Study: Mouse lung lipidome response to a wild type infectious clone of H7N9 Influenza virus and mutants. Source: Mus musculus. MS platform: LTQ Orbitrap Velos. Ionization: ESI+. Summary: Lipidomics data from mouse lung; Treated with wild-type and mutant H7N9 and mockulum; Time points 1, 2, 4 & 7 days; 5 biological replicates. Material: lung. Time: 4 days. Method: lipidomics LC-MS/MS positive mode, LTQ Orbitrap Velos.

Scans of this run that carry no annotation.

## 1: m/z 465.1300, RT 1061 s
99.0711 74
113.0948 180
194.9167 72
213.0711 285
255.1940 75
259.0562 740
391.3758 73
405.4018 104
407.1530 158
409.1497 397
419.3857 233
420.3497 387
421.3609 102
429.4184 146
433.3680 75
446.4468 254
447.4490 999
448.1982 656

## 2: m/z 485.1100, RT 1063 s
235.1542 98
359.3764 154
381.3057 127
391.3117 120
403.2878 182
421.3103 296
422.3592 331
425.4654 156
427.3831 132
439.3639 403
440.4283 462
441.3074 103
449.5205 114
466.2788 251
467.4080 999
468.3066 332
469.1388 102
476.8411 109

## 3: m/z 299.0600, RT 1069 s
97.9523 335
111.0437 350
150.1666 323
159.8827 308
185.1279 999
199.0714 430
211.0534 327
249.0358 848
268.2631 577
281.1468 411

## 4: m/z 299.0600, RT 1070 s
169.1614 107
185.1025 319
199.0745 322
221.2118 74
225.2346 115
239.1471 316
241.0283 113
253.1374 226
254.2040 239
255.2303 102
257.2781 126
263.2717 149
267.2517 308
271.2291 131
281.3163 999
282.3048 218
283.0558 991
283.8965 84

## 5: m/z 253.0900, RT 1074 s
97.0321 42
111.1217 73
147.0547 42
151.1441 57
165.1842 60
169.0838 87
183.1532 61
189.1839 53
193.0833 110
194.9481 411
197.0742 59
207.2354 177
209.2634 53
211.0030 715
217.1361 278
225.0986 126
235.0957 999
235.8409 80

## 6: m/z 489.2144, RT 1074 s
100.1117 57
106.8495 39
147.0195 108
169.1783 41
180.0991 59
189.8978 53
197.7888 46
235.2023 48
243.0902 48
321.0275 377
324.3503 47
377.0894 999
433.1509 460
489.2121 814

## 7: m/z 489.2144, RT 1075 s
377.1096 573
426.4026 36
433.1554 999
443.4792 24
471.2992 128
472.1997 45

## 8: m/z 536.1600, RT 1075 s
147.0649 45
149.0441 560
167.0545 135
173.0804 36
184.0722 47
185.1273 91
221.0832 138
223.0622 119
239.0938 63
281.0499 743
299.0604 999
320.2936 48
326.9646 73
341.0161 108
344.9748 248
359.0268 151
389.3513 70
415.0349 425

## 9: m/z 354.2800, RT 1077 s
103.0622 999
175.0532 779
267.0048 110
294.2078 22
309.3117 48
313.2072 24
336.3484 112
337.2303 396

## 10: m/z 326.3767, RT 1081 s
111.1282 74
163.1193 105
175.0123 155
223.2049 57
239.2088 106
251.0287 999
263.2571 59
266.0422 111
267.2542 167
280.2211 57
281.2425 298
282.2039 52
284.2667 180
285.1496 90
290.2063 59
291.1841 51
308.3163 901
309.2549 388

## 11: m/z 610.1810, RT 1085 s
100.1116 71
149.0441 404
167.0546 95
184.0723 207
221.0831 471
225.0421 67
239.0937 214
266.9975 133
268.9760 46
281.0499 318
285.0082 999
299.0602 396
326.9625 31
344.9742 135
355.0681 748
400.9826 228
415.0349 32
418.9926 135

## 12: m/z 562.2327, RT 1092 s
366.3291 181
390.3210 203
421.3717 405
445.3028 97
461.3562 245
463.2657 180
486.3963 85
499.4327 189
502.4604 127
503.4083 190
504.3721 445
517.3435 212
519.2916 99
526.3553 124
543.7520 142
544.4116 999
545.3420 203
553.9620 105
